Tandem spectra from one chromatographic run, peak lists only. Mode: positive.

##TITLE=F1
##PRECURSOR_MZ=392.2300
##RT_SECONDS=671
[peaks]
113.127 [334] 149.054 [743] 150.106 [339]
157.082 [200] 262.234 [182] 279.127 [304]
280.192 [585] 357.190 [283] 374.224 [1000]
375.187 [754]

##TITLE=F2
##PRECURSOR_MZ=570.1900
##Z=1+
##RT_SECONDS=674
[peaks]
311.336 [27] 371.126 [91] 372.141 [82]
373.097 [252] 509.344 [29] 520.262 [62]
521.139 [1000] 551.525 [40] 552.438 [89]
553.381 [257]

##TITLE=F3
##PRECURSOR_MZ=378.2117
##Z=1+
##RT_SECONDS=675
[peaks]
97.099 [295] 99.021 [480] 113.086 [305]
123.061 [223] 141.036 [270] 157.088 [441]
248.190 [261] 343.249 [259] 360.307 [882]
361.194 [1000]

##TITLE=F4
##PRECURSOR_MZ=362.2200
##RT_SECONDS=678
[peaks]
97.102 [134] 99.094 [176] 113.095 [128]
114.985 [100] 123.090 [124] 157.073 [134]
302.022 [138] 327.242 [118] 344.282 [320]
345.137 [1000]

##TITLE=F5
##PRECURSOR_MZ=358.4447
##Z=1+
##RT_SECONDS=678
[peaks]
269.079 [199] 270.089 [114] 299.230 [120]
323.198 [134] 340.169 [300] 341.229 [1000]

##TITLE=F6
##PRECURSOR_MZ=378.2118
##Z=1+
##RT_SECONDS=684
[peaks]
97.095 [352] 99.035 [494] 113.068 [250]
115.082 [393] 141.089 [402] 157.145 [443]
248.077 [377] 318.315 [263] 360.249 [1000]
361.238 [640]

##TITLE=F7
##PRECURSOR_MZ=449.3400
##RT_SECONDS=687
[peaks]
319.181 [120] 335.149 [142] 349.297 [117]
361.324 [213] 389.224 [359] 391.207 [137]
403.429 [111] 413.324 [156] 431.303 [1000]
432.248 [206]

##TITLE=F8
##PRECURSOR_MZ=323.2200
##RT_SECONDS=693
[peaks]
123.042 [359] 179.107 [306] 209.079 [940]
263.125 [1000] 305.173 [455]

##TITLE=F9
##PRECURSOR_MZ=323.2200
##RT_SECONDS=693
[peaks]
123.069 [102] 193.113 [98] 209.185 [192]
223.122 [108] 235.189 [145] 263.159 [366]
265.163 [161] 277.159 [127] 287.303 [123]
305.254 [1000]

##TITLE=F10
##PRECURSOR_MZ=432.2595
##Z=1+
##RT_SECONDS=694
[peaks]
318.957 [91] 321.055 [109] 345.159 [103]
373.188 [162] 375.306 [124] 397.267 [154]
398.197 [119] 414.358 [93] 415.295 [1000]
416.223 [682]

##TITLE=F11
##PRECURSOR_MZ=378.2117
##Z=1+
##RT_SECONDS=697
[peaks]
96.992 [444] 99.048 [604] 113.091 [377]
115.047 [491] 123.071 [314] 157.110 [490]
248.199 [297] 318.198 [281] 360.239 [1000]
361.165 [836]

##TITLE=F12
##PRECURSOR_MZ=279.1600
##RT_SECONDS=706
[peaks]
123.095 [98] 149.032 [245] 165.202 [85]
167.038 [848] 191.165 [104] 219.188 [156]
221.152 [167] 233.175 [173] 243.185 [287]
261.172 [1000]

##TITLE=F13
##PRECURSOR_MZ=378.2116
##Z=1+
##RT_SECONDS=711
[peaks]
97.093 [416] 99.055 [443] 113.104 [262]
115.153 [334] 123.111 [233] 141.122 [328]
248.147 [336] 318.258 [239] 360.326 [1000]
361.221 [512]

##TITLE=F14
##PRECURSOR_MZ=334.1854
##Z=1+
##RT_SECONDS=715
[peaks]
97.121 [316] 101.064 [175] 113.088 [212]
149.186 [158] 157.076 [188] 169.086 [197]
171.045 [252] 299.167 [157] 316.264 [556]
317.150 [1000]

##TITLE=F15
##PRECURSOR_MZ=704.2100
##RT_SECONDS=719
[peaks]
371.053 [160] 372.135 [107] 373.100 [210]
429.102 [122] 431.088 [192] 445.126 [232]
446.166 [192] 447.129 [480] 669.076 [1000]
686.574 [124]

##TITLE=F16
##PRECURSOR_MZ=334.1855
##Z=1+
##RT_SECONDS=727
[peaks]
97.074 [315] 101.059 [316] 113.100 [168]
115.084 [185] 149.140 [174] 167.170 [174]
169.130 [271] 299.210 [175] 316.223 [725]
317.161 [1000]

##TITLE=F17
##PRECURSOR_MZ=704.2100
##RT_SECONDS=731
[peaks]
373.204 [238] 431.098 [213] 447.252 [305]
574.369 [213] 644.533 [187] 668.420 [210]
669.314 [707] 685.729 [377] 686.602 [1000]
687.575 [388]

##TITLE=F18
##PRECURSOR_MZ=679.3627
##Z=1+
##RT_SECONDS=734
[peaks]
479.409 [433] 549.475 [742] 591.530 [450]
593.945 [380] 605.438 [365] 619.526 [408]
621.599 [410] 660.926 [600] 661.644 [934]
662.660 [1000]

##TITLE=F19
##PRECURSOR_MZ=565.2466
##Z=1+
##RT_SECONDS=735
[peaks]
104.107 [1000] 184.073 [222] 215.143 [154]
223.052 [264] 271.205 [193] 279.114 [258]
335.177 [86] 453.123 [233] 509.185 [422]
565.247 [224]

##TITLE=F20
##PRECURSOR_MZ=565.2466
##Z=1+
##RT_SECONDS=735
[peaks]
215.159 [40] 241.183 [39] 271.201 [102]
279.121 [49] 335.198 [181] 453.149 [59]
505.160 [13] 509.193 [1000] 547.386 [36]
548.380 [15]

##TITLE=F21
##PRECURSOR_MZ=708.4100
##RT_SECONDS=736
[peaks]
578.377 [371] 621.417 [667] 622.417 [216]
648.407 [633] 650.534 [310] 663.543 [229]
672.447 [215] 673.536 [397] 690.600 [617]
691.617 [1000]

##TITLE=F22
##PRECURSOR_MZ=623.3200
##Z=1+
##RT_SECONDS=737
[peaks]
147.117 [59] 148.120 [31] 244.997 [55]
295.108 [27] 377.091 [56] 378.094 [59]
433.153 [352] 434.157 [514] 435.160 [112]
623.316 [1000]

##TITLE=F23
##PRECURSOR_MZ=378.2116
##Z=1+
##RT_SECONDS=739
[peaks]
95.099 [268] 99.046 [706] 111.082 [359]
113.089 [433] 141.146 [365] 157.143 [440]
248.180 [408] 318.186 [351] 360.364 [1000]
361.194 [831]

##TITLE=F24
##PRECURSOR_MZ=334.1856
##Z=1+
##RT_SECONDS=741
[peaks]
97.132 [280] 99.092 [147] 113.150 [235]
115.131 [144] 149.184 [162] 157.178 [177]
169.136 [238] 171.069 [192] 316.164 [769]
317.140 [1000]

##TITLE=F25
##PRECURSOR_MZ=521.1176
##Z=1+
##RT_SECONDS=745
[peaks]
223.038 [312] 264.266 [143] 281.015 [490]
297.154 [232] 299.016 [312] 461.388 [79]
463.353 [42] 502.598 [1000] 503.427 [733]
504.391 [153]

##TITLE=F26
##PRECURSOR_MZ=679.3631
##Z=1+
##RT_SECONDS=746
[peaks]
489.239 [103] 549.303 [421] 563.257 [123]
591.355 [139] 619.341 [381] 621.389 [203]
623.315 [113] 643.355 [108] 661.441 [1000]
662.489 [557]

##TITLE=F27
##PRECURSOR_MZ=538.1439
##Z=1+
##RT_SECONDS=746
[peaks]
104.107 [1000] 123.042 [75] 149.045 [65]
184.073 [207] 283.053 [50] 301.058 [49]
349.082 [47] 417.032 [66] 519.340 [47]
535.059 [47]

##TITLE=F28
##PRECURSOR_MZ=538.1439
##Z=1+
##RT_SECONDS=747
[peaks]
449.314 [106] 477.318 [158] 478.280 [180]
479.387 [170] 480.285 [168] 503.263 [135]
505.176 [166] 519.429 [299] 520.341 [808]
521.274 [1000]

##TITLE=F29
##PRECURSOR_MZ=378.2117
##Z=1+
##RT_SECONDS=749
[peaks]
97.124 [436] 99.016 [658] 101.085 [344]
113.109 [387] 115.064 [474] 123.052 [334]
157.116 [299] 248.111 [496] 360.360 [1000]
361.192 [578]

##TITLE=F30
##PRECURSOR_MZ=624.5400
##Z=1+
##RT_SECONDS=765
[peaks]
133.044 [50] 177.080 [67] 221.093 [64]
265.167 [36] 273.231 [82] 327.231 [545]
467.381 [1000] 606.553 [58] 607.534 [238]
624.536 [137]

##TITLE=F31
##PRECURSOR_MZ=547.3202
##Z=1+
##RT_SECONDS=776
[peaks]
417.238 [242] 433.420 [61] 459.248 [123]
485.418 [63] 487.348 [202] 489.315 [152]
503.459 [82] 528.514 [416] 529.458 [1000]
530.397 [395]

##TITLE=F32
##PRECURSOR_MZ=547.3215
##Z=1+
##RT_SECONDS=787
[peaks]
417.243 [215] 459.366 [116] 487.325 [227]
489.312 [124] 511.496 [175] 512.316 [76]
528.665 [452] 529.528 [1000] 530.365 [453]
539.082 [77]

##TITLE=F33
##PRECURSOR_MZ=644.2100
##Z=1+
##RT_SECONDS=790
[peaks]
355.124 [62] 357.091 [117] 371.099 [123]
372.062 [84] 373.088 [236] 447.092 [141]
595.088 [1000] 609.231 [167] 626.519 [63]
627.488 [137]

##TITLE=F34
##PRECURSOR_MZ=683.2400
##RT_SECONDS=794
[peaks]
381.265 [476] 495.243 [417] 553.300 [699]
595.049 [492] 609.450 [319] 623.518 [725]
625.440 [369] 664.730 [504] 665.524 [1000]
666.580 [426]

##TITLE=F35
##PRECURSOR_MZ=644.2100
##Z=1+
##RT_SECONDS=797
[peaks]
355.108 [80] 357.178 [98] 371.187 [103]
373.091 [221] 447.029 [222] 595.051 [1000]
609.348 [212] 626.528 [149] 627.574 [277]
635.363 [81]

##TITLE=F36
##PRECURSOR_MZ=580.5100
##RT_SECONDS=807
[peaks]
133.063 [26] 177.143 [43] 184.054 [177]
221.184 [15] 273.301 [33] 283.119 [351]
422.352 [16] 423.320 [673] 562.402 [1000]
563.413 [200]

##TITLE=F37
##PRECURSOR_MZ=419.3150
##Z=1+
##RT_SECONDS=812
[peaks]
85.102 [245] 127.105 [739] 149.003 [96]
261.129 [80] 275.098 [1000] 289.080 [83]
293.174 [336] 359.214 [74] 401.358 [372]
402.330 [94]

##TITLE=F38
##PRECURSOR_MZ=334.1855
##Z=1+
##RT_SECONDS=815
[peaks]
99.095 [174] 113.133 [223] 115.097 [210]
149.151 [161] 167.106 [182] 169.142 [255]
215.203 [193] 299.178 [157] 316.334 [733]
317.180 [1000]

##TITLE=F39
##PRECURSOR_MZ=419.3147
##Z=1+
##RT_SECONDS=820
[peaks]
85.100 [238] 127.088 [742] 149.091 [93]
261.241 [82] 275.083 [1000] 293.094 [302]
359.147 [110] 401.263 [371] 402.207 [126]
419.312 [624]

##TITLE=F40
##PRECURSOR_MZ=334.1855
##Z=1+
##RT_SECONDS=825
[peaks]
101.117 [388] 111.110 [228] 113.062 [242]
115.025 [275] 157.162 [236] 169.061 [352]
171.119 [298] 299.242 [284] 316.224 [749]
317.263 [1000]

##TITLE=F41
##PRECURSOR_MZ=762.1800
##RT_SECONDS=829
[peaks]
631.481 [17] 701.565 [14] 702.471 [13]
711.197 [220] 726.340 [154] 727.183 [1000]
727.806 [32] 743.570 [21] 744.593 [48]
745.569 [30]

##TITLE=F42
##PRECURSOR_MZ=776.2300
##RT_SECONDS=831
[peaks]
184.073 [857] 223.064 [189] 281.051 [218]
285.010 [117] 299.060 [186] 341.017 [178]
355.069 [1000] 359.027 [133] 371.101 [153]
429.088 [194]

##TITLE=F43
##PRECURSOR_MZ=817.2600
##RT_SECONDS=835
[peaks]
184.123 [296] 282.957 [311] 496.385 [1000]
497.375 [345] 687.495 [397] 696.698 [215]
697.565 [218] 757.352 [361] 798.724 [382]
799.709 [619]

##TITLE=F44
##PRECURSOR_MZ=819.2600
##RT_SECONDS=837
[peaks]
559.450 [180] 575.431 [182] 587.442 [173]
689.552 [369] 745.589 [179] 759.627 [523]
775.589 [210] 800.890 [188] 801.673 [1000]
802.748 [265]

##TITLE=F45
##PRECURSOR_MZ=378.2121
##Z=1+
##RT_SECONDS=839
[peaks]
97.103 [420] 99.033 [524] 113.113 [284]
115.081 [350] 123.126 [352] 141.144 [260]
157.100 [345] 248.251 [372] 360.331 [1000]
361.298 [542]

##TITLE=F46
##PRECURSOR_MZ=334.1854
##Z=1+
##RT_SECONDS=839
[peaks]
97.092 [439] 101.116 [373] 111.119 [177]
115.043 [232] 149.095 [218] 171.101 [315]
215.192 [269] 274.260 [139] 316.249 [521]
317.184 [1000]

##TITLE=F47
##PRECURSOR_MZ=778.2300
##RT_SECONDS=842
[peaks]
371.156 [107] 373.147 [123] 429.056 [79]
431.174 [88] 445.114 [88] 447.086 [130]
504.063 [113] 505.078 [248] 743.091 [1000]
760.633 [87]

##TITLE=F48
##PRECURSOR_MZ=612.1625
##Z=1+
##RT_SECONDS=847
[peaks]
223.063 [490] 225.043 [144] 266.998 [37]
281.051 [594] 283.264 [42] 285.009 [105]
297.082 [80] 299.061 [551] 355.070 [1000]
371.104 [34]

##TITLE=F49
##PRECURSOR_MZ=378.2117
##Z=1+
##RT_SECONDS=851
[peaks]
97.048 [277] 99.093 [601] 113.070 [258]
115.155 [369] 123.136 [271] 141.049 [269]
157.140 [333] 248.251 [363] 360.316 [1000]
361.281 [528]

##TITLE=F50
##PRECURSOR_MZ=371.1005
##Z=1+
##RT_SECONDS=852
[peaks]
106.086 [43] 133.086 [58] 149.045 [42]
266.999 [376] 268.978 [38] 281.052 [70]
285.009 [1000] 299.061 [43] 311.294 [94]
355.070 [686]

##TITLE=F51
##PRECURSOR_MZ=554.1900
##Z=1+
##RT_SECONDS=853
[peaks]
371.117 [416] 372.200 [302] 373.120 [1000]
446.218 [116] 447.216 [498] 494.284 [96]
519.426 [109] 535.560 [109] 536.578 [226]
537.453 [668]

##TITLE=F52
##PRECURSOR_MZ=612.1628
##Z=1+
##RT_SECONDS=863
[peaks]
149.045 [57] 223.063 [721] 225.043 [213]
266.998 [39] 281.051 [559] 285.010 [97]
297.082 [79] 299.061 [487] 355.070 [1000]
400.988 [30]

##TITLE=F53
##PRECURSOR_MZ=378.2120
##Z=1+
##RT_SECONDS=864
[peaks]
98.950 [549] 113.113 [221] 115.103 [426]
123.104 [268] 141.137 [307] 157.074 [536]
248.183 [310] 343.211 [293] 360.287 [1000]
361.279 [772]

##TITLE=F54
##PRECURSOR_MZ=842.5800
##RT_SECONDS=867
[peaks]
397.842 [261] 702.639 [333] 744.567 [339]
752.259 [266] 782.731 [416] 783.631 [424]
799.847 [312] 806.506 [377] 811.017 [311]
824.633 [1000]

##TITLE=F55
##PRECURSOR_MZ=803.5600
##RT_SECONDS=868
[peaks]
204.135 [43] 219.131 [1000] 220.155 [840]
221.140 [186] 561.081 [52] 729.674 [82]
730.477 [120] 784.292 [43] 785.367 [180]
786.469 [755]

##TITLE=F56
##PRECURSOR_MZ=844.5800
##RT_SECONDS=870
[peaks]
264.293 [442] 520.354 [518] 671.573 [432]
714.322 [679] 724.732 [1000] 784.569 [594]
785.583 [662] 825.843 [486] 826.820 [666]
827.697 [629]

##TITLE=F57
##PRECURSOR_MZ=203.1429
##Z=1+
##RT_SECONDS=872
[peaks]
143.099 [801] 145.156 [174] 147.097 [175]
157.141 [105] 159.209 [129] 161.171 [1000]
162.034 [294] 175.215 [487] 185.127 [725]
193.081 [129]

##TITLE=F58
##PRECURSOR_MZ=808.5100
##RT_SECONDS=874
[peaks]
241.246 [56] 242.226 [32] 370.221 [348]
371.235 [270] 372.237 [36] 588.484 [412]
589.451 [1000] 590.393 [213]

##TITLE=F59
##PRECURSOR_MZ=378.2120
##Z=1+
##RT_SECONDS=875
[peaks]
97.087 [355] 99.038 [609] 113.121 [256]
115.132 [444] 123.063 [312] 141.150 [300]
157.151 [462] 248.250 [258] 360.411 [1000]
361.191 [520]

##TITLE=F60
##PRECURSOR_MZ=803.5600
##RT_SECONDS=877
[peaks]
203.147 [56] 219.205 [1000] 220.203 [767]
221.163 [181] 561.420 [37] 729.427 [50]
730.522 [140] 784.705 [37] 785.759 [216]
786.587 [578]

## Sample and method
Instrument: LTQ Velos ETD
Study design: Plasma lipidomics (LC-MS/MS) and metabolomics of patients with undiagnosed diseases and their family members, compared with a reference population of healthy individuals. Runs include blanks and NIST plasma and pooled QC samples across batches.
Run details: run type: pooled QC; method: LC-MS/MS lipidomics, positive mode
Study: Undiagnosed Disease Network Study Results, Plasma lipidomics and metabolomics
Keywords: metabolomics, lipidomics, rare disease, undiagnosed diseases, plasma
